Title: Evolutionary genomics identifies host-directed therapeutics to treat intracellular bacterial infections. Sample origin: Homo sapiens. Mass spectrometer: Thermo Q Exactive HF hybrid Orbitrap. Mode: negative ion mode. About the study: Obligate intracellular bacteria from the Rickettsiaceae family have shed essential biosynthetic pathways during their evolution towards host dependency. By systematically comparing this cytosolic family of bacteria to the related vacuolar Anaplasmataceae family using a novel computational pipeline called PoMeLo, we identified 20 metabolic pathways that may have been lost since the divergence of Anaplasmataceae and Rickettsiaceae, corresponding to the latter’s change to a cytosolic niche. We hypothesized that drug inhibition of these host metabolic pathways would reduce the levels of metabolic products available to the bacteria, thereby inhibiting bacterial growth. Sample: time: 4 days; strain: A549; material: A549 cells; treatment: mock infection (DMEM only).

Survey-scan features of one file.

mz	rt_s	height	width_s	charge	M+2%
855.539	278	2.8e5	6	-	-
561.420	278	2.2e5	3	-	-
735.567	278	1.2e6	4	1	-
721.552	278	7.8e5	4	1	-
646.454	278	7.2e5	8	-	-
897.551	278	1.5e6	7	1	18
739.542	278	7.1e5	4	-	-
768.520	278	3.5e5	3	-	-
295.228	278	2.8e5	3	-	-
1503.063	278	2.1e5	2	-	-
619.435	278	1.7e5	3	-	-
269.212	279	3.5e5	53	-	-
695.467	279	2.5e5	4	-	-
301.791	279	1.2e6	7	-	-
819.541	279	1.1e6	4	1	-
417.337	279	4.5e5	4	-	-
761.574	279	4.3e5	4	-	-
836.554	279	3.2e5	7	-	-
856.534	279	2.2e5	3	-	-
647.458	279	1.8e5	4	-	-
751.524	280	5.4e5	9	-	-
700.529	280	4.2e5	4	-	-
1492.059	280	7.9e5	4	1	-
854.291	280	6.9e5	8	-	-
1488.030	280	2.3e5	4	-	-
765.539	281	9.5e5	8	-	-
689.496	281	4.8e5	5	-	-
1505.066	281	4.3e5	3	-	-
1480.056	281	3.3e5	3	-	-
1518.077	281	2.7e5	3	-	-
1468.050	281	2.7e5	3	-	-
746.517	281	1.1e6	4	-	-
761.534	281	6.9e5	6	-	-
941.540	281	2.8e5	3	-	-
267.233	281	2.5e5	6	-	-
1563.047	282	8.7e5	4	1	-
566.479	282	4.7e5	4	1	-
569.454	282	4.0e5	3	-	-
283.255	282	2.8e5	3	-	-
1589.063	282	8.7e5	4	1	-
